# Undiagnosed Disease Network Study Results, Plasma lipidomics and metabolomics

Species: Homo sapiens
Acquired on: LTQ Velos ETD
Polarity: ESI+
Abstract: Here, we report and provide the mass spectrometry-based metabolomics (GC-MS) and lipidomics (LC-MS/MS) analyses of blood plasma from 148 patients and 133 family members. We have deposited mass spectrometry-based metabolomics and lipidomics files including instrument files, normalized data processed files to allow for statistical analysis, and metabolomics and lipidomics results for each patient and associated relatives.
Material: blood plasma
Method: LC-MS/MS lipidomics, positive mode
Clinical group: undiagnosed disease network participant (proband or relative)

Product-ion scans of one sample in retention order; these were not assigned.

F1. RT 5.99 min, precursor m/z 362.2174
++++, above 50% of base peak	345.1469
+++, 15-50%	344.2540; 99.0737
++, 4-15%	343.2983; 327.1638; 326.3217; 302.1763; 232.1985; 215.1049; 181.0760; 157.1200; 123.1236; 115.0588; 113.0294; 111.1252; 101.0550; 97.0906; 95.0353
+, below 4%	303.1463; 257.2035; 251.1058; 249.1580; 243.2679; 211.1955; 139.1064; 137.1450; 79.0951

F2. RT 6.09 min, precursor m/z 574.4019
++++, above 50% of base peak	557.3718; 556.5435; 539.3506
+++, 15-50%	555.5573; 497.3781; 481.0690
++, 4-15%	538.6390; 529.4661; 521.4348; 516.3328; 515.2385; 514.4141; 510.9965; 499.3242; 487.2439; 453.3892; 444.4024; 443.4948; 401.3427; 353.3969; 341.3057; 309.2711; 297.1701; 295.1248; 255.1614; 239.1900; 193.1720; 123.0666

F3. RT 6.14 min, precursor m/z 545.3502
++++, above 50% of base peak	528.3239; 527.3889
+++, 15-50%	526.5948; 510.3737; 499.4757; 485.2870; 307.1957; 273.0905; 124.1356
++, 4-15%	509.4921; 487.4896; 481.1533; 455.1865; 430.4325; 425.0063; 403.7342; 387.3615; 357.1227; 347.2662; 327.2435; 305.2478; 303.3456; 302.0157; 295.3601; 261.1783; 249.1529; 185.1568; 166.1006

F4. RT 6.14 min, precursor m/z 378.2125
++++, above 50% of base peak	361.2798; 360.3469
+++, 15-50%	322.2245; 321.2275; 248.2077; 157.1300; 141.1256; 123.1497; 115.0940; 113.1232; 111.0585; 101.0931; 97.0715
++, 4-15%	350.2932; 343.3589; 342.1574; 318.2194; 301.2107; 237.1458; 231.0338; 181.1933; 179.1926; 159.1353; 155.0951; 153.1091; 139.0894; 125.1257; 85.0830

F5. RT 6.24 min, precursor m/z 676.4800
++++, above 50% of base peak	618.4053
++, 4-15%	659.5370; 658.6122; 641.4432; 616.3563; 546.3023
+, below 4%	617.0800

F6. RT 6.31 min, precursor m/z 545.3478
++++, above 50% of base peak	528.3555; 527.4579
+++, 15-50%	526.6793; 510.3724; 509.3896; 485.4407; 457.2629; 415.2504
++, 4-15%	517.4773; 501.3981; 499.5175; 487.4444; 484.6942; 469.3959; 447.2569; 431.3647; 429.3074; 417.2958; 413.3143; 401.3303; 399.0413; 357.2467; 355.3307; 345.3689; 343.3214; 341.3345; 311.3000; 209.1784

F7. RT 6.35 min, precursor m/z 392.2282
++++, above 50% of base peak	375.1739; 374.2441
+++, 15-50%	373.3412; 357.1594; 356.1860; 157.0842; 113.1135; 111.0900; 99.0328; 97.0824
++, 4-15%	384.0935; 346.2870; 341.1967; 333.2178; 332.3300; 329.1785; 315.0341; 280.1511; 262.2187; 195.1062; 169.0782; 167.1282; 149.1109; 141.1404; 127.0553; 123.0586; 115.0975; 109.1385

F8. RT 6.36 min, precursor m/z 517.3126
++++, above 50% of base peak	184.0734
+++, 15-50%	104.1068
++, 4-15%	500.3132

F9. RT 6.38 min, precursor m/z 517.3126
++++, above 50% of base peak	500.3617
+++, 15-50%	501.2500; 184.0499
++, 4-15%	499.6655; 483.2471

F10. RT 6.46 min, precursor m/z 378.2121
++++, above 50% of base peak	361.2148; 360.3131; 99.0325
+++, 15-50%	359.6637; 343.1971; 342.3691; 318.3297; 262.2879; 248.0836; 193.1536; 157.1230; 142.1853; 141.0947; 137.0904; 123.1319; 115.0931; 113.0620; 111.1174; 101.1211; 97.0304; 95.0540
++, 4-15%	302.3264; 290.1792; 253.2859; 169.1276; 127.1032; 109.1349; 93.1003

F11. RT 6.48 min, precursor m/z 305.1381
++++, above 50% of base peak	193.0447
+++, 15-50%	287.2624
+, below 4%	288.3069; 269.2444; 245.2407; 123.1365

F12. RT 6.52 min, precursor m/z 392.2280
++++, above 50% of base peak	375.2111; 374.2550
+++, 15-50%	373.3734; 357.1567; 148.9586; 113.1270
++, 4-15%	384.2104; 356.3480; 346.3705; 341.2173; 334.2825; 333.1899; 332.2627; 280.2391; 279.2036; 262.2243; 194.8849; 185.2038; 169.1159; 157.1895; 140.9903; 127.0156; 123.1133; 115.1191; 111.0756; 109.0851; 101.0909; 99.0417
